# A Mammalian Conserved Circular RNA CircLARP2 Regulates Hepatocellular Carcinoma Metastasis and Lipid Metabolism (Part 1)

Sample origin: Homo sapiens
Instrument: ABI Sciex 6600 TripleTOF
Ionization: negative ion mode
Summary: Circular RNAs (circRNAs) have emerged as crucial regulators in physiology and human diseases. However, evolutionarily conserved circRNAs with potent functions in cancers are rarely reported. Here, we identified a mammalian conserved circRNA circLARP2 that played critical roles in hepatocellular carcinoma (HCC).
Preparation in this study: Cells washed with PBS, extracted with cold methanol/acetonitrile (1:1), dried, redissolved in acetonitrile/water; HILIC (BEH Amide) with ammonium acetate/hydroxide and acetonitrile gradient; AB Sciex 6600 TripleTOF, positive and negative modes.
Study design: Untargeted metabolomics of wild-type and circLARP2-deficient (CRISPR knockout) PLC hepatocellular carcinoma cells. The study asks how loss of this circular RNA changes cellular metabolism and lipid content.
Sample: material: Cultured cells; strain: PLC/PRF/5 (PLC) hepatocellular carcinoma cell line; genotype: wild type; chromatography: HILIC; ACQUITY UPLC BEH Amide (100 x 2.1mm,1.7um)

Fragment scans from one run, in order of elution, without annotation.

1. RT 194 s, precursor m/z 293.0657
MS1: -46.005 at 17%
strong (>30%): 125.0427
medium (5-30%): 96.9569 141.1019 265.0616

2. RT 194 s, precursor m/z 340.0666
strong (>30%): 120.9738 148.0043 164.0536 192.0144 207.0063 304.0416 322.0567
medium (5-30%): 41.9945 92.9250 146.8646 189.0044 278.0461 296.0559 296.0801 296.0995 304.0220

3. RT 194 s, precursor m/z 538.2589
strong (>30%): 281.2440 281.2582 283.2624 478.2934 480.3053
medium (5-30%): 92.9291 120.9738 196.0306 207.0104 210.8347 341.1922 476.0895 478.3211 480.2776 480.3207 481.2912 481.3128 521.0476

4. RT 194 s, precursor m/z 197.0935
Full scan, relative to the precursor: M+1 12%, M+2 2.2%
strong (>30%): 116.0758 162.8428

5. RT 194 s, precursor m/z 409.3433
strong (>30%): 409.3405
medium (5-30%): 140.9734 145.0956
weak (<5%): 74.0258 89.9650 123.9499 142.9691 185.0898 185.1013 193.9781 195.9676 361.3152 365.3380

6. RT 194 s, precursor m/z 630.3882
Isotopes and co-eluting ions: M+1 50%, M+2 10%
strong (>30%): 281.2488
medium (5-30%): 478.2965
weak (<5%): 78.9556 110.0197 126.0140 164.0698 196.0247 196.0443 214.0501 281.2982 282.2464 283.2388 337.2404 337.2585 465.3041 466.3079 478.3457 479.2927

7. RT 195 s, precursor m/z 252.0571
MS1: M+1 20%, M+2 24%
strong (>30%): 42.0045 74.0222 79.9576 116.0486 197.9496 198.9472

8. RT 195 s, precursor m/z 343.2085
strong (>30%): 83.0477 125.0915 215.1659 283.2744 343.2069

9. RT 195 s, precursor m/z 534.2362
strong (>30%): 94.9241 270.7956 279.2377

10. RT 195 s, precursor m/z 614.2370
strong (>30%): 279.2377 402.1685 476.2646 534.2325 578.2975

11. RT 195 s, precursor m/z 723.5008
strong (>30%): 78.9606 152.9929 281.2395 303.2289 303.9829 417.2333 419.2535 439.2169 673.5275 695.4258 695.4518

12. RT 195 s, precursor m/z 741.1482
strong (>30%): 121.0279 165.0180 358.0562 548.3419 695.3258 709.3833 723.3774 723.4719 723.5059 724.3263 741.1416

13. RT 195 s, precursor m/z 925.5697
strong (>30%): 830.4836 831.4112 831.4395

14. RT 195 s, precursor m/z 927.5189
strong (>30%): 925.5753
medium (5-30%): 593.2985 830.4998 831.4152 869.5428 891.4530 909.4868 909.5292 925.6266

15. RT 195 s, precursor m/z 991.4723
strong (>30%): 927.5899
medium (5-30%): 855.4094 869.5221 909.4995 909.5377 925.4428 925.5198 925.5967 927.4572 927.4829 927.5129 928.5745 928.6044 931.4412 931.4969 955.4938 973.4988 973.5383

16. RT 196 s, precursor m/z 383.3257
strong (>30%): 145.0957 383.3204
medium (5-30%): 158.0623 339.3288
weak (<5%): 70.9431 87.9730 119.0466 123.9390 128.0714 180.0625 192.0670 195.9795 199.0840 203.0789 271.0523 367.1022

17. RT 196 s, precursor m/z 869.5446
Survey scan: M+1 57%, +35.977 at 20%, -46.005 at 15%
strong (>30%): 869.5386
medium (5-30%): 723.4984 810.5203
weak (<5%): 241.0158 417.2304 417.2477 419.2563 439.2345 695.4444 695.4592 724.5002 782.4609 782.4884 783.5067 811.5128 811.5608 866.7399 866.7855

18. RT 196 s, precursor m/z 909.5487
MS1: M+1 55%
strong (>30%): 909.5461
medium (5-30%): 907.5259
weak (<5%): 897.5340

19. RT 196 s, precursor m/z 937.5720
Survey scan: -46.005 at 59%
strong (>30%): 911.5644
medium (5-30%): 909.5461 912.5574

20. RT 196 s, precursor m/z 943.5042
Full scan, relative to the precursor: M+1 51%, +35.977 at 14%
strong (>30%): 885.5432 911.5559 943.5004
medium (5-30%): 883.5331 937.5880
weak (<5%): 241.0114 281.2419 298.9620 300.9673 372.9866 657.2175 657.2391 657.2535 657.2751 661.2112 661.2328 677.2230 677.2486 679.2283 795.4021 802.6508 823.4446 855.4628 874.6675 884.5024 884.5525 886.5512 893.5099 906.6583 908.6691 909.5377 912.5786 925.4984 937.4719 938.5693 938.6080

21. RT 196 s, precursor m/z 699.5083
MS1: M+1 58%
strong (>30%): 92.9278 281.2466 417.2362 417.2563 435.2474
medium (5-30%): 78.9581 152.9981 418.2500

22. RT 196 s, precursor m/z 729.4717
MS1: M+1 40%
strong (>30%): 729.4672
medium (5-30%): 281.2442 389.1998 415.2266 417.2161 418.2356 419.2477 643.4576 671.4578 699.4707 699.4967 700.4708

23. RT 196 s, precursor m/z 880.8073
strong (>30%): 836.5403 843.5247 843.5574
medium (5-30%): 241.0115 327.2343 417.2419 419.2621 579.2880 721.4929 749.4889 837.5038 844.5290 844.5616 878.7198 878.7573 878.8073
weak (<5%): 223.0023 239.0000 259.0183 279.2237 301.2160 391.2094 437.2608 494.4100 553.2455 577.2674 597.2960 599.2653 723.5021 750.4856 750.5472 808.4895 836.4509 844.5902 878.6782

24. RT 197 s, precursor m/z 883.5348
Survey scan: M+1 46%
strong (>30%): 883.5331
weak (<5%): 881.5170

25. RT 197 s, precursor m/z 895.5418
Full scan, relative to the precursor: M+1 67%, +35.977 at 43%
strong (>30%): 885.5433
medium (5-30%): 886.5513

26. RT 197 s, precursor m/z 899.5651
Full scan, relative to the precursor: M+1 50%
strong (>30%): 899.5601
medium (5-30%): 885.5558
weak (<5%): 241.0158 886.5388 886.5722 895.5440 896.5914 896.7176

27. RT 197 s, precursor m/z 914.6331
strong (>30%): 899.5685
medium (5-30%): 885.5600 900.5676
weak (<5%): 417.2477 857.4984 857.5601 876.5927 878.6032 886.5345 895.4894 895.5356 897.5089 899.4631 911.7214 912.7103

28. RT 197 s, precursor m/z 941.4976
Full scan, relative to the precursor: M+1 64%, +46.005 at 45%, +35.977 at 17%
strong (>30%): 883.5415 914.5833 941.4902
medium (5-30%): 899.5643 915.5950
weak (<5%): 152.9946 222.9855 241.0093 297.0337 298.9815 417.2305 419.2506 501.8330 542.2454 579.2745 579.2948 637.2316 637.2529 641.2070 655.2413 655.2701 659.2038 677.2267 881.5212 884.4982 884.5275 885.5349 885.5600 900.5802 913.5765 914.4431 914.4771 915.4631 915.5142 923.5331 938.5134

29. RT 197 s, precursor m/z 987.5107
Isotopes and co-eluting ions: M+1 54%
strong (>30%): 941.4902 987.5213
medium (5-30%): 883.5499 899.5601 914.5833 914.6088 915.6119 923.5331 941.5678 941.6239 942.4821 942.5166
weak (<5%): 344.9819 417.2333 491.1909 637.2458 655.2126 677.2303 721.4664 881.4586 881.5128 884.4774 884.5024 885.5642 896.7471 899.5137 899.6107 914.5238 915.4674 923.4819 940.5376 942.4606 949.6522 969.4346 969.4652 969.5002

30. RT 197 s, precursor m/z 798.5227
strong (>30%): 699.4930 786.5185
medium (5-30%): 281.2489 417.2333 700.4930 787.5198
weak (<5%): 152.9998 281.2348 281.2631 283.2673 389.2082 415.2123 419.2420 435.2445 437.2902 697.3021 697.4839 697.5025 698.4491 698.4788 709.2711 711.4957 784.0496 787.5040 787.5671

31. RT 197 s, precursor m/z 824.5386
strong (>30%): 699.4967 786.5225
medium (5-30%): 417.2333 437.2696 697.4654 697.5099 699.4521 700.4968 700.5154 711.5069 722.4821 723.4681 737.4624 737.5005 737.5235 774.5336 787.5316 798.4128 798.4604 798.4803 798.5319 798.6550 799.4574 806.5090 824.5499

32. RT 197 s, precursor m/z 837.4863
strong (>30%): 750.5125
medium (5-30%): 283.2602 419.2592 420.2438 420.2640 533.6644 552.6475 569.6761 699.4856 699.5079 723.4984 737.4853 748.5083 749.5005 751.5253 786.5225 786.5698 798.5558 824.5095 824.5620
weak (<5%): 78.9581 153.0033 284.2709 286.7687 419.2391 437.2549 465.2225 465.2528 466.2444 517.3243 517.9797 535.3342 544.4792 551.6603 551.9937 748.1585

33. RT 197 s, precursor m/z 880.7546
strong (>30%): 750.5202 837.5404
medium (5-30%): 92.9291 241.0071 283.2460 417.2391 419.2592 420.2438 553.2786 579.2778 749.5159 838.5329 838.5777 878.7365
weak (<5%): 222.9960 255.2218 281.2513 327.2267 391.2177 415.2152 420.2668 421.2382 437.2108 466.2202 484.2368 553.2918 597.2857 625.2744 721.4626 748.4814 751.5214 786.5185 793.4576 824.5216 836.5037 838.5004

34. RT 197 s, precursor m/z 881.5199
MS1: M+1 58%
strong (>30%): 881.5212

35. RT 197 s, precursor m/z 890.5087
strong (>30%): 881.5128
medium (5-30%): 882.5143
weak (<5%): 241.0071 887.7650

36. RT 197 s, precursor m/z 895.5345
strong (>30%): 890.5765 895.5230
medium (5-30%): 881.5212
weak (<5%): 241.0158 857.5066 882.4893 882.5143 887.7441 887.7734 889.5452 889.5872 890.4926 891.5454 891.5621 891.6083

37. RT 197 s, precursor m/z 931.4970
strong (>30%): 881.5087 890.5597 895.5356
medium (5-30%): 711.3195 751.3596 773.3687 773.3922 817.4036 831.4517 857.5066 857.5354 873.5251 881.5712 889.5787 890.5178 891.5706 896.5114 896.5367
weak (<5%): 241.0115 695.3221 735.3500 786.4358 789.3505 791.4047 801.3894 837.2924 857.4737 858.4944 858.5479 859.5116 871.4955 871.5411 872.4913 873.4628 874.5512 889.5369

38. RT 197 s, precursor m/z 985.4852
strong (>30%): 890.5639 895.5230 895.5440 931.4884 931.5056 932.4664 985.4823
medium (5-30%): 543.8597 741.3750 741.3979 789.3702 817.3715 831.4315 857.5189 871.5328 871.5660 873.5293 873.5667 881.4919 881.5170 881.5587 889.5452 889.5704 890.6184 895.5777 896.5114 896.5577 931.4155 931.5442 931.5785 931.6428 932.5008 932.5522 947.4754 949.4963 949.5353

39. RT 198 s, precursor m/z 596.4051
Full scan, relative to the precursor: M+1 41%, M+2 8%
strong (>30%): 596.4031
weak (<5%): 126.0188 127.0430 130.0876 137.0735 152.9963 181.0555 195.9696 198.0898 223.1071 226.2094 283.2293 283.2482 293.2556 337.2379 337.2662 338.2398 436.2503 465.2950 594.5241

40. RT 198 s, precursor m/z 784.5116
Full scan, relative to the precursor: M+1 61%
strong (>30%): 673.4724 697.4576 760.5036 784.5017
medium (5-30%): 391.2203 409.2296 417.2331 674.4792 761.5037
weak (<5%): 78.9543 152.9911 255.2194 255.2396 256.2373 279.2352 281.2393 283.2695 392.2271 393.2323 413.2017 415.2006 418.2267 419.2389 433.2298 435.2325 435.2589 435.2794 437.2693 516.6243 596.3859 596.4168 674.4427 695.2884 698.4710 698.5007 760.4377
